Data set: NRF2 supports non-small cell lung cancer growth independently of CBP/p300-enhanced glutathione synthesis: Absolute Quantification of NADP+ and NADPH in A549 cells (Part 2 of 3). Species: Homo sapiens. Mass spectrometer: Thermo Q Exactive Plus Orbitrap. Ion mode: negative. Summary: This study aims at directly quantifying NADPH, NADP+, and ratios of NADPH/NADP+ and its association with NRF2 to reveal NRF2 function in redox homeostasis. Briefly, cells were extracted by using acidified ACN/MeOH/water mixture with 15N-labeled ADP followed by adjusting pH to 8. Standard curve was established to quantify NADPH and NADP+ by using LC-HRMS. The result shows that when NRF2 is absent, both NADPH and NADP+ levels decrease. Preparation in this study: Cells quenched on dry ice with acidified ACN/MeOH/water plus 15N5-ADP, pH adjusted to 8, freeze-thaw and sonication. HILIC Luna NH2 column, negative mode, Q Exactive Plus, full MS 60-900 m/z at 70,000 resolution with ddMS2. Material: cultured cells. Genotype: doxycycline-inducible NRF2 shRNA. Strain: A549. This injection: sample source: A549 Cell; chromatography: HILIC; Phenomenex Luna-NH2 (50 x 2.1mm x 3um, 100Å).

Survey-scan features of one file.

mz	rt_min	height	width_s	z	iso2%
76.970	8.97	3.3e5	2	-	-
60.017	8.97	1.9e6	5	1	-
175.043	9.00	1.4e6	4	-	-
155.947	9.04	1.6e6	7	-	-
61.018	9.04	1.9e6	3	-	-
60.017	9.05	1.7e6	1	1	-
83.025	9.06	1.9e5	5	-	-
172.952	9.07	8.6e4	2	-	-
83.025	9.09	1.9e5	12	-	-
173.958	9.09	1.0e6	3	-	-
154.954	9.09	9.7e4	8	-	-
155.947	9.10	1.6e6	2	-	-
61.018	9.11	2.0e6	2	-	-
175.043	9.12	1.3e6	2	-	-
61.989	9.12	1.0e6	23	-	-
76.970	9.12	3.1e5	4	-	-
60.017	9.12	1.7e6	1	1	-
61.018	9.13	1.8e6	2	-	-
60.017	9.13	1.7e6	2	1	-
172.951	9.15	8.7e4	9	-	-
172.951	9.15	8.2e4	7	-	-
154.941	9.15	1.0e5	6	-	-
60.017	9.16	1.7e6	1	-	-
142.021	9.17	1.4e6	6	-	-
154.942	9.17	1.0e5	8	-	-
155.947	9.17	1.6e6	3	-	-
173.958	9.21	1.1e6	7	-	-
155.947	9.22	1.6e6	3	-	-
61.018	9.24	2.0e6	4	-	-
61.989	9.24	9.4e5	2	-	-
127.002	9.27	1.9e6	23	-	-
155.002	9.27	3.9e5	11	1	-
155.947	9.27	1.6e6	6	-	-
175.043	9.27	1.4e6	12	-	-
142.021	9.27	1.4e6	4	-	-
76.970	9.27	3.2e5	2	-	-
68.996	9.27	1.1e5	36	-	-
172.951	9.27	9.7e4	6	-	-
76.970	9.30	3.1e5	3	-	-
132.982	9.31	3.9e5	3	-	-
61.018	9.32	1.8e6	2	-	-
155.002	9.32	3.7e5	3	-	-
60.017	9.33	1.9e6	1	1	-
94.981	9.34	1.1e6	6	-	-
172.951	9.35	8.3e4	9	-	-
60.017	9.36	1.9e6	2	1	-
155.947	9.36	1.8e6	8	-	-
175.043	9.36	1.4e6	3	-	-
156.944	9.36	1.2e6	88	-	-
76.970	9.36	2.9e5	5	-	-
216.986	9.36	6.4e4	28	-	-
60.017	9.40	1.8e6	3	-	-
172.952	9.40	7.7e4	5	-	-
61.018	9.41	1.9e6	2	-	-
60.017	9.42	1.9e6	3	-	-
175.043	9.42	1.3e6	2	-	-
142.021	9.43	1.4e6	3	-	-
83.025	9.43	1.9e5	8	-	-
173.958	9.44	1.1e6	8	-	-
94.981	9.44	1.1e6	7	-	-
76.970	9.44	2.8e5	4	-	-
60.017	9.48	1.7e6	2	1	-
61.018	9.49	1.9e6	4	-	-
175.043	9.49	1.4e6	4	-	-
132.982	9.49	4.1e5	5	-	-
76.970	9.50	2.9e5	2	-	-
94.981	9.51	1.1e6	6	-	-
127.002	9.51	1.9e6	3	-	-
155.947	9.52	1.6e6	3	-	-
173.958	9.53	1.1e6	4	-	-
172.951	9.53	8.4e4	14	-	-
73.030	9.53	4.0e5	33	-	-
76.970	9.53	3.0e5	4	-	-
175.043	9.54	1.3e6	4	-	-
60.017	9.55	1.9e6	5	-	-
155.947	9.55	1.6e6	2	-	-
142.021	9.55	1.4e6	4	-	-
132.982	9.55	3.9e5	5	-	-
141.012	9.57	2.3e5	11	-	-
172.951	9.57	8.7e4	12	-	-
154.941	9.58	1.0e5	8	-	-
60.017	9.59	1.9e6	3	1	-
127.002	9.59	1.8e6	5	-	-
155.947	9.60	1.6e6	3	-	-
173.958	9.60	1.2e6	3	-	-
61.018	9.60	1.9e6	2	-	-
76.970	9.60	3.0e5	2	-	-
60.017	9.61	1.8e6	1	-	-
175.043	9.61	1.4e6	3	-	-
83.025	9.63	2.0e5	6	-	-
127.002	9.64	1.9e6	4	-	-
175.043	9.64	1.4e6	4	-	-
172.952	9.64	8.5e4	3	-	-
60.017	9.64	1.9e6	1	-	-
155.002	9.64	3.9e5	8	-	-
60.017	9.66	1.8e6	2	-	-
61.018	9.67	1.9e6	2	-	-
155.002	9.68	3.6e5	5	-	-
76.970	9.69	3.0e5	5	-	-
154.942	9.69	1.1e5	13	-	-
154.955	9.69	1.1e5	8	-	-
61.018	9.70	1.8e6	2	-	-
172.951	9.70	8.4e4	4	-	-
127.002	9.71	1.8e6	4	-	-
94.981	9.71	1.1e6	6	-	-
83.025	9.71	1.9e5	3	-	-
60.017	9.71	1.9e6	4	1	-
456.996	9.71	3.0e5	374	-	-
76.970	9.71	2.9e5	5	-	-
155.947	9.73	1.8e6	4	-	-
60.017	9.75	1.8e6	1	-	-
173.958	9.75	1.1e6	2	-	-
96.970	9.76	6.8e4	96	-	-
141.012	9.76	2.4e5	10	-	-
155.947	9.77	1.6e6	2	-	-
60.017	9.81	2.0e6	6	-	-
94.981	9.81	1.1e6	7	-	-
76.970	9.81	3.0e5	2	-	-
155.947	9.82	1.8e6	5	-	-
127.002	9.82	1.9e6	8	-	-
172.951	9.83	8.6e4	9	-	-
155.002	9.85	3.7e5	5	-	-
173.958	9.86	1.1e6	9	-	-
61.018	9.88	2.0e6	1	-	-
76.970	9.88	2.8e5	4	-	-
94.981	9.89	1.1e6	5	-	-
73.030	9.89	3.9e5	6	-	-
172.951	9.89	8.4e4	11	-	-
60.017	9.90	1.9e6	2	1	-
154.941	9.90	1.1e5	5	-	-
155.947	9.91	1.6e6	2	-	-
76.970	9.92	3.0e5	2	-	-
154.941	9.92	1.1e5	5	-	-
173.958	9.92	1.1e6	2	-	-
172.952	9.92	7.0e4	2	-	-
60.017	9.93	1.9e6	5	1	-
132.982	9.93	4.0e5	2	-	-
61.989	9.93	1.0e6	34	-	-
60.017	9.94	2.0e6	1	1	-
173.958	9.94	1.0e6	1	-	-
155.947	9.95	1.6e6	5	-	-
175.043	9.95	1.5e6	18	-	-
142.021	9.95	1.4e6	5	-	-
154.954	9.95	1.1e5	14	-	-
68.996	9.95	1.1e5	11	-	-
121.030	9.97	1.7e5	163	-	-
154.954	9.98	9.4e4	5	-	-
83.025	9.98	1.8e5	2	-	-
173.958	9.99	1.0e6	3	-	-
82.954	9.99	1.1e5	80	-	-
83.025	10.01	2.1e5	7	-	-
142.021	10.01	1.4e6	5	-	-
132.982	10.01	4.0e5	2	-	-
141.012	10.01	2.2e5	9	-	-
155.947	10.02	1.6e6	2	-	-
175.043	10.02	1.4e6	3	-	-
173.958	10.02	1.1e6	4	-	-
94.981	10.02	1.0e6	2	-	-
76.970	10.02	2.9e5	2	-	-
141.025	10.02	8.1e4	10	-	-
73.030	10.03	4.0e5	23	-	-
141.012	10.03	2.3e5	4	-	-
172.951	10.03	9.0e4	20	-	-
172.952	10.04	9.5e4	10	-	-
60.017	10.05	1.9e6	4	-	-
94.981	10.05	1.1e6	2	-	-
154.954	10.08	9.6e4	9	-	-
154.941	10.09	1.1e5	6	-	-
173.958	10.10	1.0e6	3	-	-
60.017	10.10	2.0e6	4	-	-
127.002	10.10	1.9e6	7	-	-
94.981	10.10	1.1e6	6	-	-
155.947	10.12	1.7e6	6	-	-
142.021	10.12	1.5e6	5	-	-
76.970	10.12	3.1e5	5	-	-
61.018	10.13	2.0e6	11	-	-
60.017	10.13	1.7e6	1	1	-
141.025	10.13	1.5e5	5	-	-
76.970	10.15	2.9e5	3	-	-
175.043	10.16	1.4e6	5	-	-
61.018	10.17	1.7e6	2	-	-
132.982	10.17	4.1e5	14	-	-
154.943	10.17	2.0e5	3	-	-
127.002	10.18	1.8e6	9	-	-
94.981	10.18	1.1e6	5	-	-
154.955	10.20	7.8e4	3	-	-
142.021	10.20	1.4e6	7	-	-
172.951	10.20	7.9e4	8	-	-
61.018	10.22	1.9e6	6	-	-
175.043	10.22	1.4e6	2	-	-
175.043	10.24	1.4e6	3	-	-
76.970	10.24	3.0e5	4	-	-
83.025	10.25	1.8e5	3	-	-
94.981	10.26	1.1e6	3	-	-
173.958	10.27	1.1e6	3	-	-
132.982	10.27	3.8e5	1	-	-
76.970	10.28	3.1e5	2	-	-
60.017	10.29	1.9e6	11	1	-
173.958	10.29	1.0e6	2	-	-
61.989	10.29	9.6e5	4	-	-
175.043	10.29	1.4e6	2	-	-
94.981	10.29	1.1e6	4	-	-
132.982	10.29	4.7e5	7	-	-
172.951	10.29	8.2e4	8	-	-
155.947	10.30	1.5e6	2	-	-
61.018	10.31	2.0e6	4	-	-
61.989	10.31	1.0e6	8	-	-
76.970	10.31	3.0e5	3	-	-
83.025	10.31	2.1e5	4	-	-
172.951	10.32	8.4e4	6	-	-
155.947	10.34	1.6e6	3	-	-
73.030	10.35	4.0e5	7	-	-
142.021	10.36	1.4e6	1	-	-
83.025	10.36	1.9e5	3	-	-
141.012	10.36	2.4e5	5	-	-
141.012	10.37	2.4e5	8	-	-
216.989	10.37	1.0e5	100	-	-
76.970	10.37	2.7e5	2	-	-
155.947	10.38	1.7e6	2	-	-
132.982	10.39	4.3e5	6	-	-
60.017	10.40	1.6e6	1	1	-
172.951	10.40	8.6e4	8	-	-
61.018	10.40	2.0e6	4	-	-
142.021	10.40	1.4e6	4	-	-
94.981	10.40	1.1e6	5	-	-
60.017	10.41	1.8e6	2	-	-
76.970	10.41	3.0e5	2	-	-
61.018	10.44	1.9e6	3	-	-
83.025	10.44	1.8e5	5	-	-
142.021	10.44	1.4e6	2	-	-
330.948	10.44	7.1e4	388	-	-
60.017	10.46	1.8e6	3	-	-
76.970	10.47	3.0e5	4	-	-
172.951	10.48	8.5e4	13	-	-
60.017	10.49	1.8e6	2	-	-
155.947	10.49	1.7e6	8	-	-
175.043	10.49	1.5e6	6	-	-
173.958	10.49	1.1e6	15	-	-
132.982	10.49	4.0e5	2	-	-
73.030	10.49	3.8e5	7	-	-
172.952	10.49	7.4e4	2	-	-
61.989	10.49	9.9e5	2	-	-
538.999	10.49	1.3e5	315	-	-
61.018	10.51	1.9e6	2	-	-
127.002	10.51	1.8e6	12	-	-
76.970	10.51	2.8e5	2	-	-
83.025	10.51	1.9e5	5	-	-
94.981	10.52	1.1e6	8	-	-
175.043	10.53	1.3e6	1	-	-
61.989	10.53	9.5e5	4	-	-
142.021	10.54	1.3e6	3	-	-
73.030	10.54	3.9e5	2	-	-
60.017	10.54	1.7e6	1	1	-
60.017	10.56	1.7e6	2	-	-
76.970	10.56	2.8e5	4	-	-
60.017	10.58	1.7e6	1	1	-
60.017	10.59	1.8e6	3	1	-
94.981	10.60	1.1e6	6	-	-
175.043	10.61	1.3e6	4	-	-
61.989	10.62	9.4e5	2	-	-
172.951	10.62	8.2e4	8	-	-
73.030	10.62	3.7e5	4	-	-
61.018	10.63	2.0e6	7	-	-
83.025	10.63	2.0e5	3	-	-
60.017	10.64	1.9e6	3	1	-
175.043	10.65	1.4e6	4	-	-
76.970	10.65	2.8e5	2	-	-
155.947	10.67	1.6e6	5	-	-
60.017	10.68	1.8e6	2	-	-
94.981	10.68	1.1e6	2	-	-
61.989	10.68	9.6e5	2	-	-
76.970	10.68	2.9e5	4	-	-
127.002	10.70	1.8e6	2	-	-
155.947	10.70	1.6e6	3	-	-
175.043	10.70	1.4e6	6	-	-
172.952	10.70	8.5e4	5	-	-
173.958	10.70	1.1e6	3	-	-
132.983	10.70	4.0e5	3	-	-
60.017	10.72	1.9e6	4	-	-
94.981	10.72	1.1e6	3	-	-
154.956	10.73	8.7e4	2	-	-
61.018	10.74	2.0e6	3	-	-
142.021	10.74	1.4e6	4	-	-
76.970	10.74	2.9e5	2	-	-
83.025	10.74	2.0e5	8	-	-
155.947	10.76	1.6e6	3	-	-
60.017	10.77	1.9e6	8	-	-
121.030	10.77	1.7e5	19	-	-
76.970	10.78	2.9e5	2	-	-
172.951	10.79	8.8e4	13	-	-
621.003	10.79	7.8e4	309	-	-
61.018	10.80	2.0e6	1	-	-
155.947	10.80	1.5e6	1	-	-
99.007	10.80	1.7e5	1	-	-
175.043	10.80	1.4e6	3	-	-
132.982	10.80	4.4e5	7	1	-
76.970	10.80	2.7e5	2	-	-
60.017	10.81	1.7e6	1	-	-
172.951	10.82	8.2e4	10	-	-
94.981	10.82	1.1e6	6	-	-
154.942	10.84	9.4e4	2	-	-
94.981	10.85	1.0e6	3	-	-
61.018	10.85	1.9e6	6	-	-
155.947	10.87	1.6e6	7	-	-
173.958	10.87	1.1e6	11	-	-
73.030	10.88	4.0e5	5	-	-
76.970	10.89	2.9e5	8	-	-
61.018	10.90	1.9e6	1	-	-
61.018	10.93	1.9e6	2	-	-
60.017	10.93	1.9e6	4	1	-
175.043	10.93	1.4e6	9	-	-
142.021	10.93	1.4e6	6	-	-
155.002	10.93	3.7e5	2	-	-
141.012	10.93	2.4e5	15	-	-
172.951	10.95	7.9e4	6	-	-
127.002	10.97	1.8e6	20	-	-
141.013	10.97	2.2e5	9	-	-
60.017	10.98	2.0e6	2	-	-
175.043	10.98	1.4e6	2	-	-
132.982	10.98	4.1e5	11	-	-
155.947	11.01	1.6e6	4	-	-
60.017	11.04	1.9e6	3	-	-
94.981	11.04	1.1e6	3	-	-
76.970	11.04	3.1e5	7	-	-
83.025	11.04	2.1e5	7	-	-
61.989	11.05	1.1e6	22	-	-
155.947	11.08	2.0e6	3	-	-
127.002	11.09	1.7e6	3	-	-
83.025	11.09	2.2e5	3	-	-
61.989	11.12	1.4e6	4	-	-
156.944	11.12	1.3e6	106	-	-
173.958	11.12	1.2e6	12	-	-
94.981	11.12	1.2e6	4	-	-
76.970	11.12	3.7e5	3	-	-
142.021	11.12	1.6e6	6	-	-
172.951	11.12	9.3e4	15	-	-
175.043	11.14	2.0e6	10	-	-
61.989	11.14	1.3e6	1	-	-
116.929	11.14	1.9e5	77	-	-
83.025	11.14	2.3e5	3	-	-
94.981	11.16	1.2e6	2	-	-
141.012	11.17	2.8e5	6	-	-
127.002	11.17	1.9e6	4	-	-
83.025	11.18	2.4e5	2	-	-
156.057	11.21	9.1e5	5	-	-
76.970	11.22	3.7e5	5	-	-
142.021	11.23	2.0e6	2	-	-
99.007	11.23	2.9e5	27	-	-
172.951	11.23	9.3e4	7	-	-
94.981	11.23	1.2e6	5	-	-
61.989	11.25	1.6e6	3	-	-
154.942	11.25	1.2e5	13	-	-
172.952	11.25	8.9e4	7	-	-
172.081	11.25	8.3e4	5	-	-
76.970	11.26	4.0e5	2	-	-
141.012	11.26	3.2e5	11	-	-
156.057	11.28	1.4e6	5	-	-
76.970	11.28	4.1e5	4	-	-
94.981	11.29	1.3e6	5	-	-
83.025	11.29	2.8e5	3	-	-
61.989	11.30	1.7e6	2	-	-
121.030	11.30	2.0e5	23	-	-
61.989	11.31	1.8e6	4	-	-
156.057	11.32	1.5e6	2	-	-
172.951	11.33	8.8e4	10	-	-
155.947	11.34	1.8e6	7	-	-
73.030	11.36	4.9e5	26	-	-
94.981	11.37	1.4e6	2	-	-
599.300	11.38	2.0e5	13	1	12
76.970	11.39	4.0e5	3	-	-
539.279	11.39	1.3e5	10	-	-
155.947	11.40	1.8e6	3	-	-
76.970	11.41	4.1e5	2	-	-
172.081	11.41	1.3e5	12	-	-
155.947	11.44	1.7e6	4	-	-
94.981	11.45	1.3e6	1	-	-
94.981	11.47	1.4e6	1	-	-
99.007	11.48	3.6e5	14	-	-
